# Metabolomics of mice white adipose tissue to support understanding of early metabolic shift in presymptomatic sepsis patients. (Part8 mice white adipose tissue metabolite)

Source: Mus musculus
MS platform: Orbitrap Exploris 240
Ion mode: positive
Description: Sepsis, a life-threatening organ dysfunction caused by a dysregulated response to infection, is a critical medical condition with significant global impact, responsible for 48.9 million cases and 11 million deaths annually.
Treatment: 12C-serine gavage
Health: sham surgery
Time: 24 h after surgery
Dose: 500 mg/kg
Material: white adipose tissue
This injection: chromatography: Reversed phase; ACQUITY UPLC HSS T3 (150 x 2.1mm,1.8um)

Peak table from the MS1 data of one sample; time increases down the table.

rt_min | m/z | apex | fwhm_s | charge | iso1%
8.82 | 91.961 | 3.1e5 | 3 | - | -
8.82 | 516.268 | 2.4e5 | 3 | - | -
8.82 | 426.322 | 2.2e5 | 4 | - | -
8.83 | 891.042 | 3.9e5 | 3 | - | -
8.83 | 603.214 | 2.0e5 | 5 | - | -
8.84 | 635.152 | 1.9e5 | 5 | - | -
8.85 | 482.378 | 2.5e5 | 3 | - | -
8.85 | 681.996 | 1.9e5 | 5 | - | -
8.85 | 392.283 | 1.8e5 | 3 | - | -
8.86 | 387.214 | 6.0e5 | 2 | - | -
8.86 | 380.301 | 4.1e5 | 3 | - | -
8.86 | 239.070 | 2.9e5 | 3 | - | -
8.86 | 397.237 | 2.8e5 | 2 | - | -
8.86 | 310.201 | 2.7e5 | 7 | - | -
8.87 | 248.258 | 5.0e5 | 3 | - | -
8.87 | 265.216 | 4.8e5 | 3 | - | -
8.87 | 351.099 | 2.3e5 | 3 | - | -
8.87 | 328.215 | 1.5e5 | 3 | - | -
8.87 | 277.237 | 1.4e5 | 3 | - | -
8.87 | 543.340 | 1.0e5 | 20 | - | -
8.87 | 135.117 | 9.3e4 | 3 | - | -
8.87 | 175.090 | 8.3e4 | 11 | - | -
8.88 | 195.102 | 5.0e5 | 4 | - | -
8.88 | 177.091 | 2.2e5 | 3 | - | -
8.88 | 198.185 | 1.0e5 | 9 | - | -
8.88 | 223.169 | 9.8e4 | 11 | - | -
8.88 | 151.112 | 8.5e4 | 15 | - | -
8.88 | 158.097 | 8.4e4 | 8 | - | -
8.88 | 288.922 | 7.8e4 | 6 | - | -
8.89 | 269.248 | 5.3e5 | 5 | - | -
8.89 | 223.097 | 3.9e5 | 3 | - | -
8.89 | 332.293 | 3.1e5 | 8 | - | -
8.89 | 297.242 | 1.5e5 | 23 | - | -
8.89 | 424.363 | 8.6e4 | 3 | - | -
8.89 | 109.065 | 7.0e4 | 4 | - | -
8.90 | 309.119 | 2.5e5 | 3 | - | -
8.90 | 236.072 | 1.1e5 | 10 | - | -
8.90 | 257.247 | 6.9e4 | 3 | - | -
8.91 | 251.128 | 2.4e5 | 3 | - | -
8.91 | 445.276 | 1.8e5 | 3 | - | -
8.91 | 327.264 | 1.2e5 | 3 | - | -
8.91 | 326.146 | 1.1e5 | 5 | - | -
8.91 | 557.348 | 8.2e4 | 3 | - | -
8.91 | 195.174 | 7.9e4 | 3 | - | -
8.91 | 70.065 | 7.4e4 | 3 | - | -
8.93 | 143.070 | 3.0e5 | 9 | - | -
8.93 | 378.249 | 2.8e5 | 3 | - | -
8.93 | 374.326 | 1.6e5 | 3 | - | -
8.93 | 213.185 | 1.3e5 | 6 | - | -
8.93 | 185.081 | 1.2e5 | 3 | - | -
8.93 | 190.077 | 9.3e4 | 10 | - | -
8.94 | 129.055 | 6.2e5 | 4 | - | -
8.94 | 203.128 | 4.4e5 | 5 | - | -
8.94 | 281.173 | 4.1e5 | 3 | - | -
8.94 | 149.045 | 2.9e5 | 3 | - | -
8.94 | 411.094 | 2.6e5 | 3 | - | -
8.94 | 111.044 | 1.9e5 | 8 | - | -
8.94 | 281.051 | 1.3e5 | 3 | - | -
8.94 | 251.164 | 9.7e4 | 4 | - | -
8.95 | 298.082 | 5.6e5 | 3 | - | -
8.95 | 299.062 | 4.0e5 | 3 | - | -
8.95 | 299.079 | 3.5e5 | 3 | - | -
8.95 | 181.071 | 1.9e5 | 3 | - | -
8.95 | 163.060 | 1.8e5 | 3 | - | -
8.95 | 224.063 | 1.3e5 | 3 | - | -
8.95 | 565.567 | 1.1e5 | 22 | - | -
8.95 | 243.195 | 9.1e4 | 11 | - | -
8.95 | 123.092 | 9.0e4 | 36 | - | -
8.95 | 144.983 | 7.8e4 | 5 | - | -
8.96 | 256.227 | 1.2e5 | 3 | - | -
8.96 | 221.117 | 9.9e4 | 14 | - | -
8.96 | 187.133 | 8.9e4 | 7 | - | -
8.96 | 72.044 | 7.6e4 | 5 | - | -
8.96 | 199.133 | 6.9e4 | 7 | - | -
8.97 | 221.154 | 9.2e4 | 7 | - | -
8.97 | 517.778 | 8.4e4 | 5 | - | -
8.98 | 181.049 | 4.7e5 | 4 | - | -
8.98 | 317.115 | 3.6e5 | 4 | - | -
8.98 | 359.290 | 2.9e5 | 5 | - | -
8.98 | 330.210 | 1.9e5 | 7 | - | -
8.98 | 263.889 | 1.1e5 | 25 | - | -
8.98 | 121.028 | 1.1e5 | 3 | - | -
8.98 | 699.266 | 1.1e5 | 9 | - | -
8.98 | 357.147 | 1.0e5 | 4 | - | -
8.98 | 335.165 | 9.8e4 | 3 | - | -
8.98 | 324.217 | 9.6e4 | 3 | - | -
8.98 | 431.155 | 7.5e4 | 3 | - | -
8.99 | 233.211 | 5.5e5 | 3 | - | -
8.99 | 381.298 | 3.3e5 | 12 | - | -
8.99 | 683.294 | 1.9e5 | 12 | - | -
8.99 | 207.174 | 1.6e5 | 22 | - | -
8.99 | 217.068 | 1.1e5 | 10 | - | -
8.99 | 158.154 | 1.1e5 | 11 | - | -
8.99 | 654.259 | 1.1e5 | 11 | - | -
8.99 | 469.295 | 9.7e4 | 10 | - | -
8.99 | 255.195 | 8.4e4 | 4 | - | -
8.99 | 711.505 | 8.4e4 | 6 | - | -
8.99 | 88.022 | 7.9e4 | 7 | - | -
8.99 | 183.138 | 7.6e4 | 8 | - | -
9.00 | 217.143 | 2.8e5 | 9 | - | -
9.00 | 332.331 | 2.6e5 | 4 | - | -
9.00 | 521.328 | 9.5e4 | 11 | - | -
9.01 | 281.173 | 3.4e5 | 4 | - | -
9.01 | 277.237 | 3.1e5 | 3 | - | -
9.01 | 258.279 | 1.2e5 | 5 | - | -
9.01 | 415.211 | 9.2e4 | 6 | - | -
9.03 | 359.243 | 3.3e5 | 4 | - | -
9.03 | 125.096 | 1.0e5 | 7 | - | -
9.03 | 382.301 | 9.3e4 | 10 | - | -
9.03 | 394.280 | 9.2e4 | 3 | - | -
9.03 | 291.195 | 8.2e4 | 7 | - | -
9.03 | 327.078 | 8.0e4 | 11 | - | -
9.04 | 293.209 | 2.2e5 | 5 | - | -
9.04 | 215.093 | 1.2e5 | 13 | - | -
9.04 | 226.217 | 1.1e5 | 5 | - | -
9.04 | 137.096 | 7.9e4 | 11 | - | -
9.05 | 188.128 | 9.6e4 | 5 | - | -
9.05 | 144.983 | 8.8e4 | 9 | - | -
9.06 | 659.983 | 1.5e5 | 20 | - | -
9.06 | 117.091 | 1.3e5 | 22 | - | -
9.06 | 332.860 | 9.7e4 | 7 | - | -
9.07 | 355.215 | 3.5e5 | 3 | - | -
9.07 | 183.174 | 2.7e5 | 5 | - | -
9.07 | 316.285 | 2.3e5 | 4 | - | -
9.07 | 399.179 | 2.0e5 | 3 | - | -
9.07 | 364.834 | 9.9e4 | 21 | - | -
9.07 | 296.899 | 9.6e4 | 11 | - | -
9.07 | 84.044 | 8.5e4 | 16 | - | -
9.07 | 193.122 | 7.8e4 | 13 | - | -
9.08 | 415.247 | 3.4e5 | 5 | - | -
9.08 | 163.112 | 2.2e5 | 9 | - | -
9.08 | 316.321 | 2.2e5 | 3 | - | -
9.08 | 135.080 | 1.8e5 | 4 | - | -
9.08 | 689.492 | 1.5e5 | 9 | 2 | 75
9.08 | 115.039 | 1.5e5 | 10 | - | -
9.08 | 410.292 | 1.3e5 | 3 | - | -
9.08 | 405.301 | 1.1e5 | 5 | - | -
9.08 | 499.314 | 1.0e5 | 12 | - | -
9.09 | 397.237 | 6.0e5 | 5 | 1 | 31
9.09 | 357.245 | 5.3e5 | 5 | - | -
9.09 | 375.255 | 3.8e5 | 4 | - | -
9.09 | 406.297 | 3.7e5 | 4 | - | -
9.09 | 727.478 | 3.1e5 | 3 | - | -
9.09 | 659.482 | 2.3e5 | 18 | - | -
9.09 | 131.070 | 2.0e5 | 4 | - | -
9.09 | 411.253 | 2.0e5 | 5 | - | -
9.09 | 356.248 | 1.6e5 | 4 | - | -
9.09 | 538.145 | 1.5e5 | 4 | - | -
9.09 | 396.240 | 1.5e5 | 5 | - | -
9.09 | 225.185 | 1.4e5 | 18 | - | -
9.09 | 393.297 | 1.3e5 | 6 | - | -
9.09 | 248.900 | 1.3e5 | 25 | - | -
9.09 | 92.811 | 1.2e5 | 3 | - | -
9.09 | 128.107 | 8.8e4 | 23 | - | -
9.09 | 239.103 | 8.4e4 | 16 | - | -
9.09 | 468.389 | 8.3e4 | 17 | - | -
9.10 | 660.487 | 1.7e5 | 13 | - | -
9.10 | 422.348 | 1.5e5 | 4 | - | -
9.10 | 158.096 | 1.1e5 | 12 | - | -
9.10 | 134.959 | 8.7e4 | 8 | - | -
9.11 | 89.071 | 9.2e4 | 22 | - | -
9.12 | 321.167 | 6.1e5 | 4 | - | -
9.12 | 297.082 | 4.5e5 | 4 | - | -
9.12 | 299.062 | 1.6e5 | 3 | - | -
9.12 | 746.668 | 1.5e5 | 4 | - | -
9.12 | 444.807 | 1.2e5 | 24 | - | -
9.12 | 137.096 | 7.0e4 | 6 | - | -
9.13 | 592.128 | 2.1e5 | 4 | - | -
9.13 | 253.143 | 1.1e5 | 10 | - | -
9.13 | 225.132 | 1.0e5 | 24 | - | -
9.15 | 421.323 | 6.1e5 | 4 | 1 | 31
9.15 | 345.309 | 1.6e5 | 3 | - | -
9.15 | 437.297 | 1.4e5 | 3 | - | -
9.15 | 344.303 | 1.4e5 | 3 | - | -
9.15 | 195.138 | 1.1e5 | 24 | - | -
9.15 | 430.384 | 9.6e4 | 3 | - | -
9.15 | 144.066 | 7.7e4 | 7 | - | -
9.15 | 193.122 | 7.3e4 | 6 | - | -
9.16 | 746.562 | 1.8e5 | 9 | - | -
9.16 | 85.065 | 1.3e5 | 22 | - | -
9.16 | 107.085 | 1.1e5 | 23 | - | -
9.16 | 291.195 | 6.9e4 | 6 | - | -
9.16 | 98.079 | 5.9e4 | 3 | - | -
9.17 | 361.327 | 1.2e5 | 8 | - | -
9.17 | 699.266 | 1.0e5 | 5 | - | -
9.17 | 654.258 | 9.0e4 | 5 | - | -
9.17 | 253.180 | 9.0e4 | 7 | - | -
9.18 | 264.253 | 9.9e4 | 5 | - | -
9.18 | 121.101 | 8.8e4 | 12 | - | -
9.18 | 187.133 | 7.0e4 | 7 | - | -
9.18 | 172.170 | 7.0e4 | 3 | - | -
9.18 | 255.158 | 7.0e4 | 5 | - | -
9.19 | 445.223 | 2.1e5 | 3 | - | -
9.19 | 115.039 | 1.6e5 | 11 | - | -
9.19 | 572.437 | 1.5e5 | 5 | - | -
9.19 | 237.221 | 1.3e5 | 12 | - | -
9.19 | 616.462 | 1.3e5 | 9 | - | -
9.19 | 236.072 | 1.0e5 | 9 | - | -
9.19 | 111.080 | 8.6e4 | 5 | - | -
9.19 | 125.032 | 5.9e4 | 5 | - | -
